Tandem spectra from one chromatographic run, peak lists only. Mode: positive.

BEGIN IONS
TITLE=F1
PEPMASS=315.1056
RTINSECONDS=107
100.0486 4
105.0324 40
106.0352 8
123.1105 5
132.9943 4
137.1301 5
149.0582 100
150.0595 22
151.0685 4
165.0526 5
177.0905 12
178.0910 8
187.9515 6
221.1147 5
230.9905 5
237.0550 4
272.9563 4
282.0873 5
305.0529 6
313.1595 20
END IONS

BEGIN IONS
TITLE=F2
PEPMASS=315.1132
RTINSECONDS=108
105.0314 28
106.0351 4
149.0574 100
149.0883 3
150.0632 9
152.0622 3
165.0168 3
177.0888 10
178.0947 3
210.8769 3
217.0361 3
226.0316 3
229.0455 3
230.9995 4
253.1606 3
279.1332 3
279.2328 3
290.9614 3
311.0547 3
313.1577 5
313.2536 3
313.3169 3
END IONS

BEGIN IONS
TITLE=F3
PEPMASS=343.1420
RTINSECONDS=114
104.8680 4
105.0317 30
106.0355 9
127.1423 6
149.0956 3
163.0737 100
164.0775 10
165.0818 2
173.0473 3
181.0866 4
198.9982 2
215.9508 3
225.1118 2
254.0185 3
255.0462 2
270.0699 3
279.0799 3
281.0229 2
283.0247 2
324.0706 3
327.0718 2
331.0729 3
341.2538 3
341.3566 3
END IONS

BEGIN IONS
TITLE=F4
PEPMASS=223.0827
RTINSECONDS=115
105.0325 100
114.0898 59
117.0564 51
125.0571 54
127.1087 51
134.0602 81
141.9550 65
142.0177 62
143.0883 65
149.0616 65
161.9890 73
163.1158 57
165.0934 57
167.0650 54
175.0749 59
187.1047 59
187.9215 57
195.0550 65
198.9673 68
202.0020 54
205.0846 46
206.0858 54
207.1323 38
219.0265 57
221.0776 35
END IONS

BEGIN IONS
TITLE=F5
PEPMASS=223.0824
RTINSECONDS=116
105.0311 86
105.0667 71
122.9694 71
136.0496 68
140.9678 68
153.0445 71
159.9686 75
160.9962 100
165.0628 86
168.0340 82
177.0509 75
179.0033 93
185.1059 86
187.1102 79
205.0769 64
205.1166 68
207.1387 93
END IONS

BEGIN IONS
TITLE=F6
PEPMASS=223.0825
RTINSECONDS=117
99.0845 59
105.0327 43
131.0821 41
135.0496 59
137.1720 41
141.0882 53
141.9563 100
154.9022 43
157.9732 43
161.1299 49
165.1292 88
167.1078 51
173.0866 43
181.0867 80
183.1016 45
192.0567 59
194.1537 49
195.8166 55
203.0546 49
204.0758 47
205.0793 82
207.0983 49
207.1318 45
208.1374 53
209.0620 45
211.0358 45
215.0782 49
221.0803 51
END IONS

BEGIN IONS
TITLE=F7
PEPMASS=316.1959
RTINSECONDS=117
104.9557 5
105.0320 35
106.0389 4
113.9667 4
149.0577 100
150.0587 19
151.0690 5
159.0245 4
177.0908 14
178.0928 7
181.1215 4
184.1631 4
192.0320 5
214.0298 4
216.1217 7
241.0850 4
245.1335 4
251.1213 4
253.1259 5
254.2437 4
260.1489 3
277.0213 4
296.3000 4
END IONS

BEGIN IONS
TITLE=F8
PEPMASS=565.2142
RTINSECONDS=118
105.0331 4
206.9716 5
223.0906 8
224.9906 7
225.1060 12
226.1093 5
227.0461 5
253.1024 5
254.1106 5
277.1405 5
286.9971 5
337.1054 4
363.2020 3
365.1337 100
366.1334 21
367.1321 9
375.1052 5
390.1118 5
443.0653 5
447.0373 4
549.2555 4
END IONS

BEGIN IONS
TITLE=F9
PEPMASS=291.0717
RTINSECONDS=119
115.0535 5
119.0482 3
123.0423 46
124.0464 4
127.0375 5
135.0439 2
139.0375 100
140.0392 5
147.0423 11
148.0424 2
151.0381 5
161.0582 2
163.0370 3
165.0517 25
166.0601 2
169.0476 3
178.0550 2
179.0698 3
181.0461 3
189.0525 2
205.0862 2
207.0636 14
231.0620 4
233.0417 2
233.0712 2
249.0744 8
250.0753 2
273.0694 6
END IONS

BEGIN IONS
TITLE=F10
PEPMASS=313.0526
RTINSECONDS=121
93.0119 5
105.0309 29
106.0318 6
108.0786 6
140.9607 7
149.0578 100
150.0602 13
165.9913 8
177.0892 6
180.1035 5
183.0935 5
184.1037 5
185.1140 6
225.1000 5
239.2334 5
248.8988 6
259.0756 6
267.0661 6
270.0898 5
283.0164 5
295.1922 6
END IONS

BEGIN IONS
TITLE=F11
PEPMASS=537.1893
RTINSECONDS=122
138.0676 10
139.0388 7
199.0600 7
223.0866 9
225.1087 14
232.0099 9
239.1257 7
251.0647 7
265.0976 8
337.1017 100
338.1061 18
339.1057 14
365.1332 15
367.1326 8
453.2169 8
465.0083 8
491.2728 7
507.5157 10
534.2993 7
END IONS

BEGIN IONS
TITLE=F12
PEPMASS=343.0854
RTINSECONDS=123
105.0313 51
106.0350 6
107.0374 4
116.9985 3
123.0003 3
131.0458 3
137.9018 4
141.0575 3
141.1166 3
161.0265 4
163.0735 100
164.0758 15
166.9790 4
167.0330 3
171.1149 6
181.0497 15
189.0872 4
195.0690 4
195.1024 4
206.0631 4
219.0120 4
235.0025 4
257.0380 3
280.9766 4
305.1433 4
322.0734 4
325.0903 14
341.2688 5
END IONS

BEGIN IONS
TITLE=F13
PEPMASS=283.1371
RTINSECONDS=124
107.0940 41
109.0626 78
109.1000 41
117.0909 36
121.0983 36
129.0935 34
151.0515 38
163.1416 47
168.1758 44
177.0853 34
181.1590 38
189.1244 39
195.9614 48
201.0820 47
208.1049 70
220.9877 34
225.0110 34
229.0826 38
235.0024 34
235.7742 36
242.0814 44
247.2451 42
251.0710 36
255.1322 36
263.0009 41
263.0944 44
267.0207 38
281.1382 100
END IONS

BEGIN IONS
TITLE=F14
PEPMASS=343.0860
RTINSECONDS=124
105.0316 38
106.0326 3
142.0557 3
145.0616 3
152.9585 3
154.0497 4
163.0732 100
164.0759 12
165.0516 6
168.0933 3
171.0962 6
177.0527 5
181.0458 5
182.0459 3
193.0454 9
214.9908 3
219.0031 3
223.0584 4
225.1150 3
243.0927 4
284.0308 3
310.1753 3
319.0583 3
325.0882 3
327.0825 4
328.0901 3
329.1667 5
341.1205 3
END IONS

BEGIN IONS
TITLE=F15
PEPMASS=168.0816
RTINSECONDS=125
96.9959 4
99.0529 4
107.0858 4
109.0262 3
109.0647 4
110.9770 4
111.0084 8
111.0797 6
112.0424 3
115.0038 4
117.0884 26
125.0588 4
125.9883 4
126.0307 6
131.1048 19
132.0628 4
132.1131 4
137.9976 4
141.0557 4
141.8686 5
149.0253 4
149.1152 100
150.1191 6
151.0417 3
151.0784 3
152.1040 6
160.0566 4
166.0734 4
END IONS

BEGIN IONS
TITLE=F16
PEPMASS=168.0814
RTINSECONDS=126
103.0396 3
107.9402 2
109.0232 2
109.0649 3
111.0078 6
112.0443 4
112.0856 3
116.9641 2
117.0885 11
121.0501 8
124.0477 2
124.0843 3
126.0316 3
128.9806 2
131.1043 16
132.0560 3
136.1656 2
140.0370 3
141.0558 7
146.0646 3
147.0273 3
147.9714 3
149.0884 3
149.1152 100
150.0732 3
150.1199 15
151.1237 3
151.1468 2
END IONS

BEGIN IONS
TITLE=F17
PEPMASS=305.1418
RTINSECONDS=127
94.0381 11
120.0198 5
122.0327 7
123.0410 12
125.0239 5
129.0235 7
137.0576 100
138.0582 12
144.0293 5
147.0418 5
151.0759 5
155.0293 9
155.1250 5
161.0592 10
167.0663 7
172.0967 5
187.0967 7
209.0764 6
227.0640 5
256.1080 5
258.0877 5
264.1629 5
271.0676 5
273.1079 9
281.1565 7
285.2811 5
289.0351 5
297.2899 5
END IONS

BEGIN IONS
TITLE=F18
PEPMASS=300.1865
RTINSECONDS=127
82.9278 8
94.0380 13
103.0720 10
105.0315 20
125.0572 8
129.0528 10
133.0835 48
135.0427 9
137.0576 100
145.1194 8
153.0895 9
169.0655 12
177.0901 27
177.1078 19
178.0894 7
178.1133 8
195.1245 8
218.1125 7
222.1507 8
225.1269 9
239.1435 13
257.2449 28
273.1059 18
274.0578 9
275.2552 10
283.1717 67
284.1743 11
285.0986 8
END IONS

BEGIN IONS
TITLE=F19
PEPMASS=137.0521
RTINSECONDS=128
94.0376 22
97.9656 19
103.0417 22
108.0869 20
109.0481 16
112.0442 43
118.0481 22
119.0547 21
121.0525 24
122.0348 100
124.0410 22
126.9811 18
129.0280 21
END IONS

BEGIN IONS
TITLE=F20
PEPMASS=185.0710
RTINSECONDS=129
91.0531 6
95.0086 6
103.0397 8
109.0315 5
110.0323 9
111.0436 10
121.0632 6
123.0428 9
123.0781 9
125.0590 18
125.0895 6
126.0263 6
127.0352 5
127.0774 9
128.0587 5
138.0309 8
140.0490 6
141.0504 5
145.9301 8
150.1025 6
153.0532 100
154.0584 24
155.0631 12
159.9665 8
165.0894 12
167.0664 5
170.0534 19
183.0979 9
END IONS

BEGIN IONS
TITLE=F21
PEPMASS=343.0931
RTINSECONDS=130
99.0410 4
105.0322 45
106.0348 15
109.0232 4
110.0282 4
113.9795 4
123.0032 5
135.0441 4
153.0520 3
155.0656 4
163.0734 100
164.0771 11
165.0705 4
171.0968 5
181.0484 10
183.0882 4
185.0774 3
221.0777 3
225.0762 4
227.0222 4
233.0286 3
267.0954 4
271.2346 3
295.0522 3
313.2017 4
325.0834 6
326.0927 3
341.2590 4
END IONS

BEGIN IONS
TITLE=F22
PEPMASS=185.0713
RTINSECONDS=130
95.0079 3
97.9673 6
99.0430 3
110.0337 5
111.0422 3
113.9604 5
123.0789 5
125.0584 20
126.0608 6
127.0385 2
127.0812 2
129.9691 2
134.9827 2
137.0938 4
138.0312 3
139.0375 5
141.0894 5
143.9571 2
150.9977 2
153.0529 100
154.0593 36
155.0313 3
155.0639 13
157.0151 3
159.9677 3
165.0881 5
170.0571 8
183.1042 2
END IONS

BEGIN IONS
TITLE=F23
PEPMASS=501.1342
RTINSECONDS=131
136.0751 49
137.0602 49
185.0806 91
186.0808 86
199.0572 51
201.0211 49
205.0654 49
220.0576 49
227.0910 67
239.0950 49
255.1182 51
268.0222 51
271.0577 53
283.1100 53
283.1502 63
285.1665 98
288.0827 49
326.1070 58
362.1199 53
387.0783 58
432.1349 100
433.1084 51
451.1072 65
474.3495 53
486.1743 65
495.8221 51
498.1456 98
499.1552 63
END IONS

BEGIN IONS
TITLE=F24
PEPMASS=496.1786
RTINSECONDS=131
103.0377 5
115.0347 7
125.0594 7
126.0695 8
133.0493 7
139.0365 6
145.0212 5
150.0756 7
153.0527 20
154.0602 11
158.0257 5
170.0546 11
180.0774 5
183.1392 5
185.0793 100
186.0814 8
194.0548 8
251.0887 8
253.1196 6
263.0903 7
281.1011 12
299.1089 10
311.1028 9
317.1149 6
347.1306 18
348.1343 7
365.1111 5
432.1177 7
END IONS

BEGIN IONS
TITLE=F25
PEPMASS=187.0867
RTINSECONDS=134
80.0991 5
86.9551 6
95.0105 6
97.0547 7
109.0267 11
110.0412 15
121.0632 6
123.0780 23
124.0850 6
125.0559 30
126.0648 7
127.0367 15
133.0618 8
133.1572 7
141.0885 13
145.9277 6
151.0743 17
152.0752 7
153.0527 100
154.0580 40
163.9413 6
167.0664 6
167.1075 8
169.0812 33
169.8610 6
170.0566 12
185.0781 77
187.0892 7
END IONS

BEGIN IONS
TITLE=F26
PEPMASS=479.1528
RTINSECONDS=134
125.0567 9
133.0476 17
139.0723 13
145.0476 14
152.0443 11
153.0531 9
169.0471 11
178.0595 13
179.0311 11
182.0537 23
183.0654 11
185.0793 69
186.0827 11
194.0547 26
195.0594 10
197.0778 35
209.0788 100
210.0805 13
221.0763 9
227.0881 97
228.0912 10
251.0888 24
263.0897 17
281.0993 77
282.1041 15
299.1085 31
311.1095 28
317.1213 14
END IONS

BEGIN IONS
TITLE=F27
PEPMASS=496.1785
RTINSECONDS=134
98.9746 4
110.0349 4
115.0361 4
125.0591 9
133.0471 8
139.0389 4
153.0527 19
154.0596 21
155.0691 4
170.0554 9
178.0586 5
185.0790 100
186.0810 13
194.0536 9
197.0782 8
209.0793 31
221.0769 5
227.0884 23
263.0891 4
275.0857 4
281.0992 36
282.1006 5
299.1148 15
311.1106 8
317.1220 14
347.1303 10
348.1368 4
406.1168 4
END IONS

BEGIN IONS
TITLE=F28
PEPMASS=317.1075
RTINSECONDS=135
105.0319 12
149.0581 69
150.0602 14
152.0438 5
167.0676 23
170.0535 8
177.0871 8
178.0924 6
179.0312 6
182.0537 9
185.0791 19
194.0559 54
195.0602 10
197.0787 100
198.0813 11
209.0790 86
210.0806 13
219.0990 9
221.0787 7
223.0944 5
227.0885 60
235.0945 25
251.0883 32
253.1023 8
263.0895 54
264.0913 8
281.0996 49
282.1025 12
END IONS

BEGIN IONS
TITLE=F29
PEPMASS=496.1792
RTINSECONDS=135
110.0352 6
115.0362 7
125.0585 15
133.0482 17
153.0530 26
154.0596 20
155.0310 6
170.0588 15
182.0535 8
185.0790 100
186.0823 9
194.0541 10
197.0785 6
209.0781 33
210.0803 9
227.0868 23
241.0327 9
251.0905 12
259.0821 6
263.0856 9
281.1001 35
282.1044 10
299.1105 18
311.1089 12
317.1223 16
329.1192 6
347.1317 15
406.1084 7
END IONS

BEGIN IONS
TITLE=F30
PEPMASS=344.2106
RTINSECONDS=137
105.0322 37
106.0355 13
121.0611 3
131.0732 3
133.0842 59
134.0868 5
151.0980 4
161.1200 3
163.0733 100
164.0766 22
176.9241 3
177.1098 18
178.1113 3
179.1152 5
183.0533 4
195.1233 5
200.2288 3
219.1257 4
221.1349 10
239.1482 12
265.1609 3
283.0669 3
283.1137 3
283.1727 8
313.0957 4
323.0198 4
327.1990 98
328.2028 20
END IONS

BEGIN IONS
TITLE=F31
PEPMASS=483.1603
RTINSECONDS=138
95.0497 100
109.0980 96
112.0836 84
149.0594 76
151.0311 64
153.0696 88
167.0665 80
184.0661 88
195.0775 84
201.0088 84
204.0760 96
235.0940 76
251.1203 100
263.1375 92
272.9565 92
282.1377 80
301.1022 72
303.1359 76
311.1602 88
319.1165 84
333.0552 76
335.1084 80
371.1269 80
385.2128 68
404.0771 84
423.1241 84
444.7413 92
465.0901 76
END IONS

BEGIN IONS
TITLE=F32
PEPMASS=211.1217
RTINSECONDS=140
95.0480 58
99.0424 59
106.0340 9
107.0815 10
109.0633 36
112.0036 10
119.0244 11
121.0698 11
133.0985 17
135.0789 34
149.0584 46
151.0638 10
151.1076 40
152.0551 12
152.1131 9
153.0899 39
154.0919 15
162.0601 10
167.1102 9
169.1198 100
170.1245 12
176.1131 10
181.0468 11
187.0588 10
191.1378 10
193.0858 10
193.1230 16
209.1111 11
END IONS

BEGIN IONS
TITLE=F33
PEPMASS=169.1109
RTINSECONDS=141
99.0420 5
107.0827 15
108.0766 6
110.0619 7
110.0952 4
112.0753 5
113.0560 6
116.0478 5
118.9593 7
124.1090 10
127.0999 6
128.0611 6
128.1016 16
134.1007 4
140.0687 5
141.0403 8
149.9637 7
151.0923 6
152.0085 7
152.1045 100
153.0865 17
153.1088 7
154.0498 7
167.0671 5
END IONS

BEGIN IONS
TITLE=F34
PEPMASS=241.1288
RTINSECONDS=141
105.0312 100
109.0980 70
119.0483 53
121.0654 72
126.0554 67
141.0883 48
147.0756 62
151.0345 48
159.0723 58
163.1045 48
165.0911 55
167.0639 50
178.0683 60
178.9981 48
183.0910 53
184.0804 72
185.1223 48
189.1283 75
196.0450 50
197.1209 48
203.0322 60
211.1254 55
213.0945 67
221.1054 62
223.0022 55
236.0125 60
239.0795 48
239.1163 55
END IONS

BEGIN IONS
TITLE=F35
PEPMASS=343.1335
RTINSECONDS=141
105.0316 44
106.0348 4
133.0655 4
137.0534 4
151.0198 4
153.0840 4
163.0731 100
164.0760 22
172.0682 3
183.0076 3
193.0446 4
199.0630 5
199.0995 3
213.1264 4
229.0940 4
234.9904 4
247.0862 4
251.1027 3
257.0796 4
266.0893 4
267.0761 4
268.0940 4
278.0616 4
299.0582 4
312.1079 4
317.1012 3
327.0799 3
341.1520 4
END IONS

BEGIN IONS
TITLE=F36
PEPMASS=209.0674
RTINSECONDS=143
91.0513 29
105.0324 58
106.0360 29
121.0952 32
123.0777 82
124.0809 49
126.9834 37
135.1137 57
137.9883 29
147.1104 58
149.0573 100
149.0938 79
149.1273 34
151.1175 32
153.0914 29
155.0731 30
157.0807 33
167.1032 100
174.0978 29
189.1256 34
191.0489 36
191.1426 32
195.0802 39
201.9202 30
203.0604 33
207.0976 95
207.1359 80
207.1892 32
END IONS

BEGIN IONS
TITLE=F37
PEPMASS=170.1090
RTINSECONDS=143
95.0458 8
95.0832 9
109.1012 8
110.0532 7
110.0970 7
112.0436 8
112.0793 7
115.0585 9
116.0542 7
121.0348 9
123.0782 19
124.0787 16
124.1095 9
125.0571 7
125.0939 7
129.0190 8
135.0719 7
137.0207 7
149.1152 7
151.0722 20
152.1052 100
152.9610 8
153.0569 7
153.0929 8
154.0572 9
156.0997 10
167.9774 8
168.0701 8
END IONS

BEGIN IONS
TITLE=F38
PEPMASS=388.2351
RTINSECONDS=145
113.0572 3
133.0844 46
134.0886 5
135.0902 3
146.9238 2
148.1166 2
163.1477 2
177.1098 38
178.1139 4
189.1283 4
195.1185 3
205.0798 3
207.1373 3
209.1471 4
221.1369 11
239.1520 3
251.0662 3
270.0769 3
283.1767 6
284.1722 2
327.1984 7
351.1133 4
353.2169 3
355.1156 2
371.2251 100
372.2282 23
373.2290 4
386.3084 2
END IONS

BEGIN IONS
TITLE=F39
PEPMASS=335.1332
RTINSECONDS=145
106.0360 20
149.0572 35
150.0597 29
317.1373 50
318.1360 23
333.1516 100
END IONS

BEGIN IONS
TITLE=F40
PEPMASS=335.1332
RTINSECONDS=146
105.0323 27
106.0312 28
149.0573 87
150.0617 77
176.0590 29
317.1344 100
END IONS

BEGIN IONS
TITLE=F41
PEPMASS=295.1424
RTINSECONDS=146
99.0284 11
104.0189 13
111.0399 8
119.0114 7
121.0304 11
123.0422 7
133.0609 8
133.0850 8
145.0671 57
147.0450 18
178.9928 10
179.1418 8
189.0914 100
190.0942 28
191.0718 11
191.0961 11
213.0869 8
214.0737 8
224.9749 8
234.0131 9
235.0943 15
237.1593 8
255.0593 9
257.2407 13
261.0829 8
275.2738 8
277.1462 38
278.1436 15
END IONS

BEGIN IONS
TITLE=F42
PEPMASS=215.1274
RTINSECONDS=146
97.0645 19
109.0991 34
110.0971 24
112.1067 18
125.0574 21
125.0973 21
129.0484 25
136.1170 24
151.1143 16
153.0943 27
154.0572 18
154.1225 45
155.1051 100
155.1304 24
159.0321 18
161.0922 17
162.1092 17
163.1096 18
167.0311 24
169.0847 21
175.1461 19
177.0933 25
178.1691 21
179.1056 65
182.0460 17
197.1210 17
198.0125 24
199.1275 17
END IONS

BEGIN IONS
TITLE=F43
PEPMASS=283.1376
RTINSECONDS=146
95.0458 29
105.0311 27
110.9519 29
127.0798 30
128.0768 35
133.0815 31
139.1092 27
142.9981 35
165.0451 26
165.0910 26
175.0278 30
177.0589 29
185.0979 32
205.0171 29
206.9890 30
207.0960 31
221.1149 31
232.0737 35
245.0621 42
247.1350 31
247.2550 35
250.7373 36
265.1134 31
265.1377 83
265.1754 27
268.0875 38
269.0747 30
281.1330 100
END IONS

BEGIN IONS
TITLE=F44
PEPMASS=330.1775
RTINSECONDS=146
105.0325 13
106.0340 5
109.0648 5
114.0539 5
145.0679 7
147.0472 6
148.0489 5
149.0578 100
150.0619 8
159.0472 5
166.0914 5
171.1384 5
176.1501 5
189.0912 30
189.1255 5
190.0978 5
191.0938 5
198.0628 6
214.0998 5
227.0882 7
254.0189 5
267.1670 5
277.1448 19
278.1449 9
287.1287 8
287.9243 5
295.1505 8
328.1821 5
END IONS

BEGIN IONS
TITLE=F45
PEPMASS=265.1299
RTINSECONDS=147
111.0419 26
115.0529 23
117.0673 22
128.0591 17
129.0691 31
131.0822 20
133.0988 16
135.0751 28
143.0835 24
145.0631 26
145.0989 23
147.0784 21
149.0594 19
155.1053 23
159.1159 16
173.0909 27
175.0726 18
185.0925 19
187.1108 53
189.1255 25
193.0833 100
199.1106 23
201.1292 20
205.1210 21
211.1062 25
219.1390 18
229.1201 18
247.1287 24
END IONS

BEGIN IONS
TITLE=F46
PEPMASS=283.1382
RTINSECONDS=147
99.0846 15
109.0980 16
110.9750 15
128.0723 15
149.1273 16
155.0830 19
159.0002 18
161.0972 17
167.0690 17
175.0777 16
199.1134 19
201.0595 17
201.1272 17
209.0708 17
223.0901 17
226.8365 19
236.0713 19
240.1199 16
242.0757 32
247.1303 41
248.2313 17
249.1154 16
251.0831 86
260.0890 30
265.1420 100
266.1438 31
281.0941 26
281.1346 37
END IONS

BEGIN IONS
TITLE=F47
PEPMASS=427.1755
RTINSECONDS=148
105.0672 7
112.0436 9
119.0742 7
119.0916 7
124.9950 12
133.0953 6
142.0700 16
159.0095 8
159.0797 11
175.0729 7
184.0709 24
193.0825 17
199.1106 11
230.1212 9
247.1297 9
249.1107 8
265.1413 100
266.1444 35
267.1460 7
281.1266 7
289.0623 7
311.0129 7
318.9164 7
341.1955 8
358.1021 8
415.0936 8
419.1501 7
425.2779 7
END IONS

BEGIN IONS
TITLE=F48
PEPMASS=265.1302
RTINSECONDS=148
105.0667 51
107.0819 41
128.0622 74
129.0676 38
130.0780 49
143.0826 51
145.0999 40
146.0722 35
147.0806 45
149.0933 71
155.1082 55
159.0780 50
159.1161 72
173.1253 51
175.0759 49
181.0601 33
181.1072 38
188.1097 35
189.1556 38
193.0829 100
194.0857 40
203.0564 35
203.1085 41
205.1188 55
211.1064 45
217.1252 46
242.0839 35
247.1329 56
END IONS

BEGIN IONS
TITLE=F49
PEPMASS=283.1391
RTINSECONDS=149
98.9723 11
103.0801 12
111.1111 10
119.0872 10
125.1040 12
135.0428 11
148.9671 10
152.0942 10
152.9979 10
167.0715 18
178.1240 11
187.1113 11
193.0500 11
205.1196 10
227.0663 11
235.0939 10
235.1214 10
237.1592 11
245.2395 12
246.0652 10
247.1286 10
251.0809 30
252.0896 11
265.1414 59
268.0713 10
270.1029 11
277.0811 10
281.1341 100
END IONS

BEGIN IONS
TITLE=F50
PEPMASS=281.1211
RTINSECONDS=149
96.0778 28
109.0627 29
110.0532 29
121.0654 33
123.0750 29
132.0537 32
135.0821 45
140.0440 35
149.0212 44
151.0700 32
163.1502 31
181.1617 35
183.0936 33
186.0349 35
186.1027 29
202.0928 32
207.0289 33
207.0919 60
226.1543 29
227.1091 29
243.0587 40
243.0835 29
247.1370 63
251.0931 31
262.0764 36
263.1227 39
265.1394 100
279.1142 92
END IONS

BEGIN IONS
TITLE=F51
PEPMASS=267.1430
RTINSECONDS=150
96.9920 28
103.0499 27
107.0827 31
109.0970 30
126.9856 41
128.0588 32
131.0435 34
141.0906 35
143.0865 36
143.1098 31
146.0526 31
149.0569 32
181.1136 31
193.1414 31
194.1067 31
205.0883 28
205.1139 32
207.0976 46
209.1138 100
215.0725 32
240.1199 34
241.0728 32
247.1924 35
249.1405 51
250.0168 31
250.0746 32
265.1012 91
265.1404 50
END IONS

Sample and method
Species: Homo sapiens
Acquired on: maXis
Material: skin swab
Study: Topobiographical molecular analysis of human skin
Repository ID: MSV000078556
